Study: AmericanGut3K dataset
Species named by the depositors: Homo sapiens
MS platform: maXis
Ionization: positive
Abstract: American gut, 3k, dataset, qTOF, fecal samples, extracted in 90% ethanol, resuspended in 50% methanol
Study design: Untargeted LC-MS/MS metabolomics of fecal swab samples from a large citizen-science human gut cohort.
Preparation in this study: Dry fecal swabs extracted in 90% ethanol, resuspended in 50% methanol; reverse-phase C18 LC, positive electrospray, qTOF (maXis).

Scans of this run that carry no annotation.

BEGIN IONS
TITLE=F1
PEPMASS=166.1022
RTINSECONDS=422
83.0665 11
84.0439 10
84.0624 8
84.9582 9
121.1057 8
122.0669 10
124.0866 100
125.0863 20
END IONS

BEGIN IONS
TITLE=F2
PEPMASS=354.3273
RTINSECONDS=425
75.0269 29
77.0084 22
80.0198 9
89.0595 10
95.0190 24
99.0625 15
117.0722 8
129.0742 10
131.0883 15
142.9478 13
143.0482 14
148.0828 9
163.0722 9
181.0883 9
209.0859 11
233.2051 10
295.2800 18
308.8984 11
310.1493 8
313.2833 21
313.3081 13
315.2839 9
331.3004 100
332.3040 42
336.3085 9
349.2718 10
352.2581 9
354.3255 25
END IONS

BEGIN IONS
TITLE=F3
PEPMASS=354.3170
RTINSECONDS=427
75.0274 6
77.0051 13
85.1012 12
95.0838 8
97.1024 8
103.0294 6
111.0788 7
127.0953 7
129.0728 7
131.0719 8
131.0877 12
147.0867 6
156.9919 6
157.1094 10
166.1216 7
194.8681 7
208.0430 9
224.8616 6
251.2780 10
268.1416 6
310.3199 6
313.2830 14
331.3030 100
331.6807 8
332.3058 34
338.3454 14
349.3218 15
354.3149 31
END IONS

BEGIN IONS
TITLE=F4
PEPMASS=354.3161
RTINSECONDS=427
76.9993 6
79.0568 10
83.0854 7
85.1026 6
96.0146 6
101.0400 8
121.0669 7
129.0707 6
131.0425 7
135.0794 9
148.0789 7
164.1139 7
206.9447 6
227.0342 7
230.1380 9
245.1940 6
253.2152 6
285.0097 8
285.1806 6
294.2120 7
295.2784 7
313.2844 28
331.3016 100
332.3031 22
336.3272 8
349.3111 6
352.3105 7
354.3212 63
END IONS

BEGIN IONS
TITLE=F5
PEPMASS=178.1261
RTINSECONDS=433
91.0567 24
119.0473 100
132.0435 23
161.0739 25
END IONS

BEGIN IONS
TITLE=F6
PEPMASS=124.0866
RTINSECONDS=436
123.0903 12
123.6497 1
124.0399 6
124.0870 100
END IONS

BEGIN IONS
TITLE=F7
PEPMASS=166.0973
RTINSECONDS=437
121.0914 7
124.0869 83
125.0801 15
148.0838 10
166.0989 100
END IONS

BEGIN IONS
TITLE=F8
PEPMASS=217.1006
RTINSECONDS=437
118.0286 100
189.1651 67
200.1963 85
201.0973 81
END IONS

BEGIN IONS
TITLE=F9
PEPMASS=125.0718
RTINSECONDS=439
85.0441 23
107.0580 18
123.0722 13
125.0704 100
END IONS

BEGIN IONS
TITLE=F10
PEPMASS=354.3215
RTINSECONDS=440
77.0041 12
79.0205 4
89.0621 9
95.0158 9
97.0986 4
99.0623 5
107.0545 4
113.0785 8
131.0902 10
135.1163 6
139.1067 4
147.0902 4
152.1500 5
168.0340 4
189.1612 4
251.7532 5
295.2901 5
313.2912 30
314.3017 7
331.3026 100
332.2332 4
332.3046 22
336.8116 4
338.3476 9
349.3152 12
350.3086 11
352.1120 6
354.3255 40
END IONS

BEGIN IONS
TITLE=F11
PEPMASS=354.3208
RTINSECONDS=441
77.0045 8
85.0215 4
95.0145 6
96.0169 4
99.0623 7
101.0593 4
103.0387 4
107.0501 4
115.0584 4
117.0706 7
118.0844 4
131.0898 4
132.0954 4
149.0305 4
149.0804 4
151.0125 4
161.1021 5
246.1374 4
248.1339 5
313.2899 25
314.2970 13
331.2527 6
331.3024 100
332.3033 18
333.3075 7
349.3186 6
350.3112 4
354.3174 38
END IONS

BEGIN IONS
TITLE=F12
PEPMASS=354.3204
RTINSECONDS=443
77.0050 8
79.0188 6
86.0949 5
87.0232 4
95.0177 5
95.0861 5
97.1035 5
111.0736 5
113.0770 6
117.0710 4
125.1298 4
129.0745 6
131.0902 7
147.0852 15
148.0821 4
155.1238 7
245.8253 5
252.2745 4
294.7609 5
313.2977 9
314.3032 4
331.3031 100
332.3043 18
333.2985 6
338.3400 5
340.9538 5
346.3026 5
354.3195 37
END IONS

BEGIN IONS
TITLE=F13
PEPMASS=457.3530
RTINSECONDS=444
109.0969 9
126.0341 7
142.1141 7
159.1182 9
186.0247 9
319.2358 10
363.8287 6
406.9173 6
419.2564 9
442.2676 7
457.3474 100
END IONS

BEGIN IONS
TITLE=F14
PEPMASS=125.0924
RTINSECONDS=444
83.0612 93
107.0637 100
END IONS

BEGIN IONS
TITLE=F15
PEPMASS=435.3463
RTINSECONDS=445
98.9844 100
164.9856 8
204.9479 7
239.1502 9
243.9794 13
253.2154 11
267.1592 8
283.0850 9
401.7981 8
410.2856 7
417.1982 6
429.2592 7
433.1003 8
END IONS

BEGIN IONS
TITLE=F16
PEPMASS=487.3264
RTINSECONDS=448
99.0859 8
141.0612 7
150.0574 9
177.1202 8
186.9407 8
206.1373 8
235.9766 5
240.0913 6
291.1629 6
321.0888 7
322.0680 6
349.3121 5
353.7331 5
384.0565 6
385.2746 5
390.2967 8
397.3178 9
406.2215 5
411.7842 5
468.3770 5
469.2790 5
477.3468 9
485.2917 6
485.3593 5
485.4466 7
487.3286 100
END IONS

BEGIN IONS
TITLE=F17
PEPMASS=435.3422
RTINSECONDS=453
80.9755 6
98.9840 100
116.9910 14
119.0854 14
146.0995 9
167.9769 6
198.9922 6
247.0107 8
268.0767 6
299.8089 8
345.7481 7
363.2015 4
373.1807 4
433.4193 8
END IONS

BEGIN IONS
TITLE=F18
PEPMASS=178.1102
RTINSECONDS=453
91.0558 35
119.0481 100
125.9554 22
136.0860 13
END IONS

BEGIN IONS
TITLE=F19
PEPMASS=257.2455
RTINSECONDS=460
83.0499 7
85.1010 5
97.0637 6
111.1150 10
115.1125 10
125.1352 7
157.1235 10
199.1145 7
214.9415 10
233.8747 8
257.2491 100
END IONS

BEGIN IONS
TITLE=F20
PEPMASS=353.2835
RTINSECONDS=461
77.0033 11
85.0443 9
85.0992 10
95.0144 14
97.1046 12
99.0614 6
109.0258 9
113.0801 7
135.0838 8
140.0408 7
147.0840 10
149.1338 10
155.1453 9
207.1788 6
229.1970 7
234.1397 10
249.2495 7
254.1386 9
309.1389 7
313.9341 5
331.2997 100
332.3015 8
349.3162 5
351.2920 8
END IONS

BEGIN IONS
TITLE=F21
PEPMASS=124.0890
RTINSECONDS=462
83.0580 3
84.0440 1
124.0864 100
END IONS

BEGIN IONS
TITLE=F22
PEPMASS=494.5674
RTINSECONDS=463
99.0783 7
102.0614 7
121.0111 7
137.1116 7
147.1161 7
173.0817 9
175.1405 12
184.8864 6
233.1744 10
237.0907 6
242.2890 6
255.2631 11
301.8188 7
321.8145 5
322.1955 9
349.7788 8
364.7411 7
402.7486 6
435.2455 5
475.4153 7
494.5649 100
END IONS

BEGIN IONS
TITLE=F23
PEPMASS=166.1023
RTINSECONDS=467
89.0607 8
109.0946 10
124.0857 100
125.0834 24
126.0960 6
143.9668 8
150.0612 7
151.0093 7
END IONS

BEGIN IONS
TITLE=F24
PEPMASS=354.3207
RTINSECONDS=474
88.0184 6
89.0423 12
95.0153 17
102.0629 10
109.1022 6
113.0765 6
116.0573 7
117.0752 12
125.0001 6
129.0708 8
135.0821 25
145.0878 6
147.0725 6
149.1026 8
155.1217 8
163.1147 7
251.2693 6
255.1568 10
295.2776 7
307.8030 6
309.2092 6
313.2971 23
331.3032 100
332.2672 8
332.3048 6
333.3041 6
335.1966 9
354.3177 40
END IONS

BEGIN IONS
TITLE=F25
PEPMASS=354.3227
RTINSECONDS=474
75.0274 8
77.0062 12
95.0132 4
97.0992 5
99.1162 4
109.0970 4
113.0736 8
117.0706 6
124.0670 5
127.0906 4
131.0902 12
145.1035 6
147.0826 9
161.1006 7
201.1402 4
251.2732 4
269.1302 6
293.2674 9
295.2772 5
296.3550 6
311.8207 5
313.2938 12
314.2867 5
331.3017 100
332.3104 15
339.3372 4
349.3120 8
350.3307 7
END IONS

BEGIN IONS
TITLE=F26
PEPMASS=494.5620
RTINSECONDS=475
97.1052 5
212.1680 6
240.1913 7
258.9830 6
261.1320 6
267.2705 4
295.1850 5
353.2253 5
381.1822 5
418.3488 7
457.3397 6
472.8336 5
492.3502 4
494.5678 100
END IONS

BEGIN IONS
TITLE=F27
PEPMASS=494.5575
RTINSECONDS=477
98.9827 100
117.0936 38
153.0074 47
175.1341 38
177.1120 40
232.1289 33
267.1838 36
268.1816 36
309.2457 47
316.8291 34
433.7387 29
434.4674 55
439.2500 31
449.3728 41
473.5067 59
475.1174 34
491.7141 38
END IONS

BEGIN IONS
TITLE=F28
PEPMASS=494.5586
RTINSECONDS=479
98.9883 9
99.0829 8
253.0788 4
263.0549 7
267.1776 6
271.2592 5
283.2664 5
298.8701 3
327.1996 5
378.1499 6
389.2627 5
393.0800 5
457.3257 6
468.0917 5
479.4036 3
494.5649 100
END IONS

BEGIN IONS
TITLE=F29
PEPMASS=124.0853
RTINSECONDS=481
83.0615 1
107.0612 1
124.0868 100
END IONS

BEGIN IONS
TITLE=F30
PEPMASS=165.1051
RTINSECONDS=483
83.0566 7
105.0446 5
120.0833 9
123.0800 4
124.0481 5
124.0865 100
125.0753 8
136.9732 5
147.0979 3
END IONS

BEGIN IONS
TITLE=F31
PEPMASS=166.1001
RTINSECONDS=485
83.0615 10
84.0418 3
109.0003 4
123.9574 5
124.0873 86
125.0792 13
166.0984 100
END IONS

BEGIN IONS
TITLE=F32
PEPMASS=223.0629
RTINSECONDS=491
95.0870 6
137.0810 6
149.0663 6
155.9741 5
163.1219 6
163.1456 4
169.9292 6
180.9787 9
181.1242 5
183.0771 8
200.9616 5
207.0416 12
209.0171 13
210.0021 4
210.9079 4
223.0647 100
END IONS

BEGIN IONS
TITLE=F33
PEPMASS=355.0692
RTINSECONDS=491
75.0266 14
77.0057 14
93.0353 7
95.0178 8
99.0630 12
101.0444 8
103.0560 6
107.0514 8
117.0736 13
118.0747 7
131.0820 6
133.8451 7
147.0887 6
155.1805 7
183.2118 7
200.1676 6
238.1000 6
251.2823 7
264.7297 9
295.1727 6
297.2841 10
313.2941 44
314.2946 10
331.2643 6
331.3020 100
331.3562 11
332.3113 17
355.0712 15
END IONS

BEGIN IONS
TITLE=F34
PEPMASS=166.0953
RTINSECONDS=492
84.0464 6
85.0378 6
124.0595 4
124.0861 63
125.0885 3
126.0698 3
149.0200 2
166.0966 100
END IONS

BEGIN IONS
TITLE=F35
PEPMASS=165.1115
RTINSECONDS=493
83.0603 4
84.0406 4
103.0553 4
124.0851 100
125.0681 4
126.0780 4
148.0847 5
165.1125 28
END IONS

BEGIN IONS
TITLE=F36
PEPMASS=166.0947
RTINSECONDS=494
85.0684 2
123.0816 3
124.0864 51
125.0750 4
125.0955 7
142.9633 2
148.0882 3
149.0738 2
149.1272 3
150.0567 3
152.1194 3
166.0977 100
END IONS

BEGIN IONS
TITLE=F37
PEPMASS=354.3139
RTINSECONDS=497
77.0038 3
78.0064 3
80.0182 3
95.0158 3
97.1027 5
99.0634 7
113.0765 10
145.1066 4
149.1014 6
165.1310 4
175.1171 3
190.9041 3
239.0827 4
247.2127 3
272.8771 3
275.2603 4
313.0836 3
313.2924 22
314.2917 3
315.1852 3
315.3004 3
331.3050 100
332.3042 21
338.3453 4
349.3090 5
350.3211 3
352.2644 2
354.3180 44
END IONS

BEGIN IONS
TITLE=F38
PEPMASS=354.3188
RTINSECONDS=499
75.0281 11
77.0051 5
85.0996 6
100.0619 6
101.0418 9
113.0768 4
113.9595 4
117.0687 5
117.0862 4
121.0680 6
123.0792 4
127.0965 9
131.0912 10
147.0827 15
166.1027 5
214.1303 4
295.1507 4
296.2851 7
311.2804 4
313.2911 45
314.2948 6
331.3034 100
332.3107 16
333.3069 6
335.2890 5
338.3387 7
349.3101 7
354.3198 62
END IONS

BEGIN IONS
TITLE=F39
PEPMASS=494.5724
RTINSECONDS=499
77.0630 6
93.0677 4
98.9840 12
153.0024 4
157.0188 5
267.1712 5
270.3127 5
293.2098 4
379.3239 4
392.3511 4
415.1722 5
449.4012 4
477.8168 3
479.7804 4
492.4592 5
494.5672 100
END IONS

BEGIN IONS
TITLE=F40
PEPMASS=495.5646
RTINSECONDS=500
98.9849 49
99.0807 17
267.2735 18
284.8137 16
349.1727 14
381.3239 15
436.3617 11
457.3340 20
475.4044 17
495.5669 100
END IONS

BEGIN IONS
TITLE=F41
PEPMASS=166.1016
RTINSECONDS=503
84.0460 19
85.0406 7
107.0243 5
124.0864 100
125.0887 24
135.0761 7
142.9667 4
148.0904 7
151.0179 6
END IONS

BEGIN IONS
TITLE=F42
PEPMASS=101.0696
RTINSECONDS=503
84.0458 5
101.0703 100
END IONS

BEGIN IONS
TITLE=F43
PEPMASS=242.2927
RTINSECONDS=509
85.1005 94
111.1170 86
118.0502 83
149.1347 66
186.0538 100
201.1122 51
211.0867 71
226.0768 54
END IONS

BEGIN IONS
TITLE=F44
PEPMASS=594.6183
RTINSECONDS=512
117.0903 3
133.0812 3
137.1088 2
175.1318 2
282.2796 3
309.3246 19
310.3105 100
311.2336 2
311.2766 3
311.3127 21
312.3121 2
327.3361 32
328.3393 6
592.6609 3
END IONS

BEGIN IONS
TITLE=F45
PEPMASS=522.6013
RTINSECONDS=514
98.9830 5
109.0740 10
125.1351 6
147.1180 5
157.1044 6
195.0105 4
199.1133 4
212.8686 4
246.8316 4
248.2008 4
270.2807 3
355.1796 4
401.3177 5
403.2815 5
404.2422 4
499.2717 7
507.4299 7
508.4438 6
519.5321 4
522.5956 100
END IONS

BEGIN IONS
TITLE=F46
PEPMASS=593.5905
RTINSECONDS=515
117.0910 2
133.0881 3
175.1331 3
309.3232 16
310.3109 100
311.3125 20
312.3240 2
327.3350 20
328.3445 3
338.3477 2
384.7354 2
507.2826 2
593.5984 91
END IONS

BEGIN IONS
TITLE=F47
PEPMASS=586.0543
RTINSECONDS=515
81.0687 6
117.0895 10
125.0912 5
146.0807 9
154.1308 6
160.9198 7
175.1331 5
206.9708 10
215.1255 6
217.1225 8
221.0473 5
227.9253 5
243.9341 7
266.9331 9
283.2106 5
285.9447 8
312.9318 6
329.9731 5
331.9576 8
374.9790 5
455.9886 16
476.0024 12
493.9831 6
558.0109 28
559.0183 5
582.8671 5
583.3950 6
586.0470 100
END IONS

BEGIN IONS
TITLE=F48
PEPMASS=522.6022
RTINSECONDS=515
83.0872 9
85.1000 5
186.0606 4
192.0760 5
208.9006 4
276.8461 4
295.1647 5
345.1951 4
399.1831 4
432.7182 4
439.3143 4
448.3867 4
463.3788 6
470.2241 4
495.8317 3
505.0799 3
507.4178 16
509.4120 4
510.4071 4
520.5894 3
522.5956 100
END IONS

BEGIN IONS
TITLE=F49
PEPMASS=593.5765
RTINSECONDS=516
309.3256 15
310.3115 100
311.3174 11
312.3165 4
327.3383 17
328.3377 3
END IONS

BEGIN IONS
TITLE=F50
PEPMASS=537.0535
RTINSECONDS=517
81.0275 8
89.0623 9
117.0877 10
173.1156 6
175.1313 8
186.1256 5
198.9131 13
203.1333 5
224.0724 6
228.1758 8
248.0300 8
251.1945 7
256.9774 5
264.2744 7
281.2888 8
282.2279 5
282.2775 100
284.2782 6
299.3024 17
300.3206 8
307.1072 10
320.2364 7
324.6592 7
350.1262 6
372.0697 5
397.7756 6
475.2805 6
499.2615 7
END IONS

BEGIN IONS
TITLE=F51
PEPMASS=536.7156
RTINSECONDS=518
81.0285 9
99.0826 7
108.0836 7
117.0892 16
126.0914 7
157.1095 7
163.0982 8
166.1285 9
175.0923 9
176.1229 7
176.1433 10
198.9107 11
211.0201 7
223.0635 14
233.1721 11
256.2038 9
264.2605 13
270.3128 8
281.2900 13
282.2794 100
283.2839 34
292.7677 7
297.0804 7
314.1787 8
363.1827 11
430.2974 7
534.3866 7
534.5351 9
END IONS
